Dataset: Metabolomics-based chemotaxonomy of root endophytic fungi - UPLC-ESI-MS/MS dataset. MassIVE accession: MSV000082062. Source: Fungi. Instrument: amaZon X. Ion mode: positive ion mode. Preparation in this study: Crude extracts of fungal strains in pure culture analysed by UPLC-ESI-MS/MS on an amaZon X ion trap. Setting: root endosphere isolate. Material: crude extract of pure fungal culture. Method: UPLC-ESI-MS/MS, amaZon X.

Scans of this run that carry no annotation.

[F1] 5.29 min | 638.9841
major (>33%) at m/z 331.0733; 621.2705.
moderate (8-33%) at m/z 332.0569; 622.2421.
minor (<8%) at m/z 233.0218; 329.0359; 623.2598.

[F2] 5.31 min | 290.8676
major (>33%) at m/z 194.9345; 213.0786; 273.0873.
moderate (8-33%) at m/z 123.0882; 192.9758; 204.9807; 227.0554; 231.0724; 245.1172; 247.0389; 255.0033; 257.0914; 259.0977; 271.0542.
minor (<8%) at m/z 178.9622; 203.0468; 221.0510; 229.0822.

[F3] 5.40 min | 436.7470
major (>33%) at m/z 295.0440; 417.1254; 419.1459.
moderate (8-33%) at m/z 249.0276; 277.0374; 296.0282; 369.0993; 418.1248; 420.1141.
minor (<8%) at m/z 231.0653; 259.0292; 293.0527; 311.0169; 337.0140; 370.0077; 371.1030; 399.1590; 401.1543.

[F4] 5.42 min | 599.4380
major (>33%) at m/z 291.1528; 295.1084; 301.1282; 326.9880; 402.0758; 524.0844; 555.1440; 556.1731; 564.2080; 580.0185; 581.0632; 582.0979.
moderate (8-33%) at m/z 297.0306; 444.4612; 510.0803; 526.2034; 539.0848; 583.1196.

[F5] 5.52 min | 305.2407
major (>33%) at m/z 241.0480; 259.0333; 269.0420; 287.0171.
moderate (8-33%) at m/z 219.0234; 229.0471; 230.9916; 247.0118; 257.1297; 260.0343; 270.0960; 285.0758; 288.0063.
minor (<8%) at m/z 237.0728; 242.0413; 256.8960; 277.0516; 286.0421.

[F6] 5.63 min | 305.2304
major (>33%) at m/z 246.9644; 269.0255; 287.0344.
moderate (8-33%) at m/z 218.9878; 221.0133; 241.0347; 245.0228; 247.9676; 259.0551; 285.0305.
minor (<8%) at m/z 229.0328; 230.9356; 243.0470; 248.9939; 257.0767; 270.0219; 274.9738; 277.0204.

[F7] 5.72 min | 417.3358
major (>33%) at m/z 275.0062; 399.0792.
moderate (8-33%) at m/z 276.0172; 400.0718.
minor (<8%) at m/z 246.9862; 257.0471; 277.0056; 292.9669; 295.0464; 401.0896.

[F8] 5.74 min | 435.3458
major (>33%) at m/z 274.9950; 293.0035; 375.0860; 399.0742; 417.0691.
moderate (8-33%) at m/z 251.0229; 259.0600; 263.0070; 275.9528; 295.0199; 319.0610; 357.1185; 376.0717; 401.1198; 405.1353; 416.1078; 418.0781; 419.1143.

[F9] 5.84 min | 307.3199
major (>33%) at m/z 271.0424; 289.0378.
moderate (8-33%) at m/z 261.0729; 272.0642; 290.0193.
minor (<8%) at m/z 220.9664; 243.1052; 244.0436; 262.0834.

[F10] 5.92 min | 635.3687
major (>33%) at m/z 329.0374; 331.0779; 619.0710.
moderate (8-33%) at m/z 330.0179; 345.1303.
minor (<8%) at m/z 313.0460; 314.1385; 346.0727; 479.6789; 571.1799; 616.1047; 617.0718; 618.0941.

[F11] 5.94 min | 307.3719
major (>33%) at m/z 271.0397; 289.0447.
moderate (8-33%) at m/z 261.0713; 272.0320.
minor (<8%) at m/z 221.0056; 243.0833; 290.0820; 291.0327.

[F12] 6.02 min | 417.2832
major (>33%) at m/z 249.0831.
moderate (8-33%) at m/z 231.1110; 250.0700.
minor (<8%) at m/z 139.0766; 179.0179; 207.0536; 251.0615; 399.1277; 400.0960.

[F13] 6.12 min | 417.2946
major (>33%) at m/z 249.0602.
moderate (8-33%) at m/z 231.0467; 250.0528; 365.1449; 399.1382.
minor (<8%) at m/z 179.0516; 207.0717; 225.0487; 257.0449; 274.9816; 293.0200; 371.1653; 381.1262; 397.1664; 398.2065; 400.0960; 401.2019.

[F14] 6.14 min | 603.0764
major (>33%) at m/z 313.0695.
moderate (8-33%) at m/z 314.0919; 601.2344.
minor (<8%) at m/z 297.1375; 339.0900; 345.0667; 387.0547; 389.0704; 394.0099; 394.7749; 395.1762; 409.0540; 566.0082; 569.1420; 584.1318; 585.0856; 591.0025.

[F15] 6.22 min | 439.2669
major (>33%) at m/z 395.1105.
moderate (8-33%) at m/z 232.9718; 271.1082; 313.0474; 355.0818; 396.0702; 419.1399; 421.0771.
minor (<8%) at m/z 229.0996; 269.0197; 289.0328; 311.1556; 351.0861; 393.2227; 397.0918; 420.0908; 422.1452; 423.0383.

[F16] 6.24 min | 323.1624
major (>33%) at m/z 123.0567; 155.1085; 169.0262; 291.0432; 303.1152; 305.1256.
moderate (8-33%) at m/z 141.0172; 173.0270; 195.0085; 209.0605; 220.9822; 235.0428; 249.0880; 261.1008; 263.0936; 273.0340; 277.1390; 304.0960.

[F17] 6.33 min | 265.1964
major (>33%) at m/z 203.0660; 247.0532.
moderate (8-33%) at m/z 139.0469.
minor (<8%) at m/z 135.0268; 159.0155; 175.1233; 177.0742; 187.0779; 191.0509; 204.1064; 219.0755; 248.0324.

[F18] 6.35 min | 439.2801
major (>33%) at m/z 395.1167; 420.0671; 421.1565; 422.2415; 423.1822.
moderate (8-33%) at m/z 227.0391; 296.1042; 311.0467; 320.1109; 321.0726; 335.1666; 339.1058; 355.0438; 393.1088; 397.1722; 403.0389; 411.0761; 419.0879.

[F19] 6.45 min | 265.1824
major (>33%) at m/z 203.0603; 247.0327.
moderate (8-33%) at m/z 138.9463; 235.0092; 245.1183.
minor (<8%) at m/z 135.1155; 149.1145; 175.0921; 177.0640; 179.0360; 187.1599; 191.1040; 204.0918; 204.8654; 217.0759; 219.0272; 223.0370; 256.0841.

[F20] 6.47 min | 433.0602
major (>33%) at m/z 290.9817; 309.0259; 371.1974; 413.1334; 415.0890.
moderate (8-33%) at m/z 272.9850; 337.0670; 353.1442; 372.1696; 373.1778; 397.1075; 416.1214; 417.0563.
minor (<8%) at m/z 293.1008; 310.0004; 315.0886; 354.1370; 387.0396.

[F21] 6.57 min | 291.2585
major (>33%) at m/z 123.0713; 193.0042; 194.9758; 273.0403.
moderate (8-33%) at m/z 167.0008; 169.0103; 204.9909; 213.0764; 221.0050; 227.1078; 231.0533; 245.1067; 255.0686; 274.0773.
minor (<8%) at m/z 150.9620; 177.0223; 189.0301; 229.1119.

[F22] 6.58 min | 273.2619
major (>33%) at m/z 193.0179; 205.0028; 245.0771.
moderate (8-33%) at m/z 203.0392; 227.0410; 246.0335; 255.0552.
minor (<8%) at m/z 105.0849; 161.0805; 163.0634; 176.9957; 179.0083; 180.9906; 193.9952; 199.0598; 205.9349; 217.0956; 229.0702.

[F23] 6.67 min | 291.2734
major (>33%) at m/z 123.0708; 193.0118; 195.0121; 273.0348.
moderate (8-33%) at m/z 150.9882; 166.9987; 168.9953; 189.0042; 205.0371; 213.0596; 221.0017; 227.0509; 231.0473; 245.0713; 255.0222; 274.0699.
minor (<8%) at m/z 163.0004; 229.0941.

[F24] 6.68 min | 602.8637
major (>33%) at m/z 313.0558.
moderate (8-33%) at m/z 314.0580; 456.0785; 507.0541.
minor (<8%) at m/z 297.0007; 311.0283; 408.9905; 455.1195; 457.1304; 587.1143.

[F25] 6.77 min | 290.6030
major (>33%) at m/z 233.0001; 243.0476; 247.0074; 271.0208; 273.0692.
moderate (8-33%) at m/z 123.0934; 181.0743; 193.0177; 194.9823; 218.9755; 221.0213; 227.0207; 229.0740; 244.0429; 248.0178; 253.0521; 261.0693; 272.0328.

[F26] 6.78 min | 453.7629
major (>33%) at m/z 285.1065; 395.0921; 435.1813.
moderate (8-33%) at m/z 286.1392; 311.0605; 353.1499; 377.1020; 381.1405; 396.1767; 436.1188; 437.1132.
minor (<8%) at m/z 295.0126; 355.0659; 356.0458; 373.1378; 378.1438; 391.1871; 393.0828.

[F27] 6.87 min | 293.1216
major (>33%) at m/z 123.0499; 125.1232; 169.0207; 275.0870.
moderate (8-33%) at m/z 151.0138; 181.0325; 195.0043; 205.0334; 229.0998; 233.0505; 257.0984; 276.1066.
minor (<8%) at m/z 107.0818; 178.9706; 192.9966; 207.0122; 231.0966; 273.1617.

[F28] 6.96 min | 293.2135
major (>33%) at m/z 123.0681; 125.1121; 169.0343; 275.0769.
moderate (8-33%) at m/z 151.0030; 178.9834; 181.0195; 192.9932; 195.0226; 205.0270; 207.0365; 229.0811; 257.0806; 273.0789; 276.0511.
minor (<8%) at m/z 107.0949; 167.0293; 233.0684.

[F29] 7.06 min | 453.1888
major (>33%) at m/z 377.1352; 395.1223; 435.1786.
moderate (8-33%) at m/z 285.1309; 302.0767; 378.0970; 396.1537; 417.1820; 433.1290; 436.1668.
minor (<8%) at m/z 267.0547; 286.1196; 301.0963; 311.1359; 373.1401; 409.2073; 418.1705; 437.1974.

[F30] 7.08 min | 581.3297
major (>33%) at m/z 467.0909; 563.1398.
moderate (8-33%) at m/z 371.1859; 423.1035; 441.1326; 465.1385; 468.1113; 483.1059; 511.1098; 564.1036.
minor (<8%) at m/z 273.0983; 353.1039; 413.1214; 466.1731; 484.0204; 493.1491; 545.1708; 561.1790.

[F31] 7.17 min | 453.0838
major (>33%) at m/z 285.1183; 309.0113; 433.1204; 435.1666.
moderate (8-33%) at m/z 143.0849; 205.0328; 256.0602; 273.0550; 291.0270; 302.1210; 303.1020; 310.0165; 377.1276; 395.1390; 415.0789; 417.1441; 434.0596; 436.1217.

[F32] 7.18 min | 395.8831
major (>33%) at m/z 331.1744; 377.1679.
moderate (8-33%) at m/z 241.1017; 243.1144; 263.1163; 289.1415; 291.0937; 293.1222; 319.1508; 333.1818; 335.1560; 337.1377; 349.2029; 351.1593; 353.1323; 359.1641; 378.1636; 379.1705.

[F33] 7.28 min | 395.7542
major (>33%) at m/z 377.1638.
moderate (8-33%) at m/z 241.1202; 243.0935; 263.1592; 289.1493; 291.1392; 293.1976; 305.1458; 317.1411; 331.2067; 333.1738; 335.1531; 337.1624; 349.2119; 351.1765; 359.1882; 378.2235; 379.1664.

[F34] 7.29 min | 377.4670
major (>33%) at m/z 331.1765; 359.1715.
moderate (8-33%) at m/z 299.1445; 313.1745; 317.1553; 319.1962; 332.1852; 333.1977; 341.1762; 360.1646.
minor (<8%) at m/z 241.1813; 283.1144; 300.0676; 318.1627; 334.1403; 342.2146; 349.0664; 358.1984.

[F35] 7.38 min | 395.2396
major (>33%) at m/z 243.1131; 331.1745; 349.2113; 351.1334; 359.1448; 375.1959; 377.1563.
moderate (8-33%) at m/z 241.1282; 253.1599; 289.1299; 291.1537; 293.1695; 307.1541; 333.1426; 335.1544; 347.1441; 357.1352; 378.1115.

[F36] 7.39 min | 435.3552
major (>33%) at m/z 293.0496; 311.0420; 417.1083.
moderate (8-33%) at m/z 274.9815; 312.0759; 337.0219; 353.0681; 355.0992; 418.1603.
minor (<8%) at m/z 275.9998; 294.1039; 313.0412; 318.9806; 323.0252; 354.0463; 391.2036; 399.0584; 419.1732.

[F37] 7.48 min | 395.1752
major (>33%) at m/z 243.1280; 349.1690; 377.1749.
moderate (8-33%) at m/z 225.1210; 241.2061; 244.1170; 263.0777; 289.1788; 291.1310; 293.1651; 317.2067; 331.1867; 333.1762; 335.1752; 337.1931; 359.1710; 375.1487; 378.1739.

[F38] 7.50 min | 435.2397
major (>33%) at m/z 417.1420.
moderate (8-33%) at m/z 293.0626; 311.0443; 353.0493; 391.1777; 415.1382; 416.2151; 418.1742.
minor (<8%) at m/z 275.0258; 312.0709; 335.1482; 354.0822; 377.1848; 389.0581; 390.1674; 393.0801; 403.0797; 419.1644.

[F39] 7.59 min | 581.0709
major (>33%) at m/z 413.1751; 563.1469.
moderate (8-33%) at m/z 193.0357; 273.1052; 291.0596; 371.1657; 395.1587; 441.1644; 493.1406; 545.1912; 561.1289; 564.1777.
minor (<8%) at m/z 220.9721; 414.2054; 423.1163; 494.0536; 511.1146; 562.1357.

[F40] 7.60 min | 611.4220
major (>33%) at m/z 575.1185; 593.1002.
moderate (8-33%) at m/z 305.0556; 561.1447; 576.1151; 594.0946.
minor (<8%) at m/z 287.0797; 289.0540; 367.2139; 387.1601; 405.1711; 505.0786; 557.1690; 562.1620; 577.1879; 579.0983; 593.6882; 595.0782.

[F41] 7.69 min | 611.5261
major (>33%) at m/z 575.1215; 579.1355; 593.0997.
moderate (8-33%) at m/z 305.0471; 453.0952; 576.1125; 594.1075; 595.1694.
minor (<8%) at m/z 289.0349; 303.1064; 387.2001; 443.0415; 469.0663; 471.1624; 561.0957; 566.1390; 580.0931; 591.9872.

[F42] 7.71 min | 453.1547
major (>33%) at m/z 417.1541; 435.1444.
moderate (8-33%) at m/z 407.2312; 418.1562; 421.1347; 433.1754; 434.2201; 436.1782.
minor (<8%) at m/z 254.0998; 300.1006; 311.1323; 389.0956; 405.2859; 408.1657; 409.1595; 415.2350; 419.1787; 437.2074.

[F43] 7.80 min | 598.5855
major (>33%) at m/z 579.1069.
moderate (8-33%) at m/z 291.0528; 580.1135.
minor (<8%) at m/z 273.1379; 307.0538; 411.1189; 429.1813; 437.1376; 455.1033; 561.1830; 578.5132; 581.1445.

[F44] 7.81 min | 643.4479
major (>33%) at m/z 599.2863; 624.1326; 625.1323; 626.1439.
moderate (8-33%) at m/z 309.1834; 318.0535; 366.0222; 419.1668; 421.1174; 453.1233; 485.9962; 502.8940; 580.0786; 581.1495; 585.8356; 600.2683; 607.1593; 641.2657.

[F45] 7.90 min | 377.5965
major (>33%) at m/z 225.1248; 331.1824; 335.1469; 359.1648.
moderate (8-33%) at m/z 255.0944; 261.1443; 283.1769; 289.1841; 299.1580; 303.1317; 313.1653; 317.1762; 319.1638; 332.1793; 333.1249; 341.1631; 349.1611; 360.1845.

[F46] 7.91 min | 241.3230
major (>33%) at m/z 171.1060; 185.1062; 197.0882; 213.1453; 223.0831.
moderate (8-33%) at m/z 157.0992; 173.0551; 181.1058; 183.0437; 193.0534; 195.1193.
minor (<8%) at m/z 155.9644; 170.1999; 194.0119; 199.0407; 200.0784; 208.0523; 212.1184.

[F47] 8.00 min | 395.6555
major (>33%) at m/z 243.1546; 349.1802; 377.1948; 379.1434.
moderate (8-33%) at m/z 225.1291; 227.1453; 245.1375; 291.1742; 293.1276; 307.2161; 319.1702; 331.1963; 333.1590; 335.1580; 337.1714; 359.1475; 361.1531; 378.1790.

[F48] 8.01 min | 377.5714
major (>33%) at m/z 331.2151; 359.1648.
moderate (8-33%) at m/z 201.0638; 225.1313; 247.0819; 261.0828; 275.1033; 291.1023; 303.1520; 313.1465; 317.1535; 319.1102; 332.2062; 333.1614; 335.1196; 341.1096; 349.1440; 360.1846.

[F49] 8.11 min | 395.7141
major (>33%) at m/z 243.1240; 377.1640.
moderate (8-33%) at m/z 225.1003; 227.1124; 244.1046; 263.1189; 291.1523; 331.1500; 333.1772; 349.1844; 379.1568.
minor (<8%) at m/z 221.1483; 307.1974; 309.1334; 335.1376; 350.1628; 359.1663; 378.2369.

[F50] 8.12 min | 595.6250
major (>33%) at m/z 411.1565; 577.2284; 579.0995.
moderate (8-33%) at m/z 341.1005; 429.2011; 455.0902; 559.1315; 561.0935; 578.2518.
minor (<8%) at m/z 287.1148; 383.1636; 393.0793; 427.2133; 437.0444; 453.0777; 509.1660; 533.0956; 576.0974.

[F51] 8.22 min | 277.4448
major (>33%) at m/z 175.1384; 207.0913; 217.1635; 241.1595; 259.1624.
moderate (8-33%) at m/z 121.1169; 135.1657; 147.1156; 149.1176; 159.1685; 161.0795; 163.1438; 171.0943; 177.1594; 189.1110; 193.1104; 221.1616; 231.1769.

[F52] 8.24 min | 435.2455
major (>33%) at m/z 353.0859; 389.1483; 391.1926; 417.1733.
moderate (8-33%) at m/z 390.1791; 392.2440; 418.1820.
minor (<8%) at m/z 184.0955; 200.0767; 283.0311; 284.0792; 285.1776; 354.0662; 361.0989; 373.1804; 393.2117; 416.1916; 419.1532.

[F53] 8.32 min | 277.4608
major (>33%) at m/z 207.0905; 217.1349; 221.1232; 235.1127; 241.1545; 259.1633; 262.0803.
moderate (8-33%) at m/z 147.1356; 149.1186; 171.1247; 175.1033; 185.1169; 189.0995; 193.0302; 203.0435; 231.0805; 249.1660; 260.0382.

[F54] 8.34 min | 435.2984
major (>33%) at m/z 391.1669; 417.1415.
moderate (8-33%) at m/z 200.0206; 283.0962; 284.1158; 285.1205; 303.0644; 353.1035; 371.1847; 377.1638; 389.1377; 390.1748; 392.1747; 415.2054; 416.1869; 418.2026.
minor (<8%) at m/z 227.0895; 333.0946.

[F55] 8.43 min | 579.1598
major (>33%) at m/z 411.1486; 437.0615; 561.1144; 562.1487.
moderate (8-33%) at m/z 247.0767; 369.1207; 387.1424; 395.0822; 412.1618; 419.0596; 438.1046; 439.0697; 455.0742; 491.1360; 509.1048; 543.1053.
minor (<8%) at m/z 510.1993; 533.1051.

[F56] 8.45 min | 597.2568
major (>33%) at m/z 455.0719; 579.1022.
moderate (8-33%) at m/z 287.0134; 429.1924; 437.0373; 456.0751; 580.1025.
minor (<8%) at m/z 195.0158; 288.0222; 311.1391; 337.0510; 409.1193; 411.1406; 430.1448; 438.0561; 554.1801; 561.1697; 578.1953.

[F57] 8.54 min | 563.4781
major (>33%) at m/z 371.1402; 423.0887; 475.1117; 493.1078; 545.1534.
moderate (8-33%) at m/z 203.0923; 249.1063; 273.1031; 275.0843; 353.1322; 372.1607; 424.1014; 476.1119; 494.0981; 546.1751; 547.1675.
minor (<8%) at m/z 465.1353; 527.1746.

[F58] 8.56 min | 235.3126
major (>33%) at m/z 147.0796; 157.0848; 159.0962; 175.0929; 176.1143; 185.0659; 189.0803; 191.0946; 203.0636; 207.1193.
moderate (8-33%) at m/z 117.1092; 119.1282; 131.0801; 133.0836; 151.1005; 161.0547; 193.0877; 217.0956.

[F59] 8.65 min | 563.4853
major (>33%) at m/z 371.1749; 493.1270; 545.1671.
moderate (8-33%) at m/z 249.0987; 273.1279; 353.1665; 372.1757; 423.1167; 475.1090; 476.1028; 494.1578; 495.1176; 546.1454.
minor (<8%) at m/z 203.0691; 255.0775; 275.0679; 527.1648; 547.1469.

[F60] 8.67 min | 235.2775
major (>33%) at m/z 147.1505; 159.0844; 175.0799; 176.0969; 189.1015; 191.0688; 193.1256; 203.0278.
moderate (8-33%) at m/z 105.1194; 119.0577; 131.0202; 141.0209; 151.0894; 157.1486; 185.0175; 207.0207; 217.1230; 218.9544.
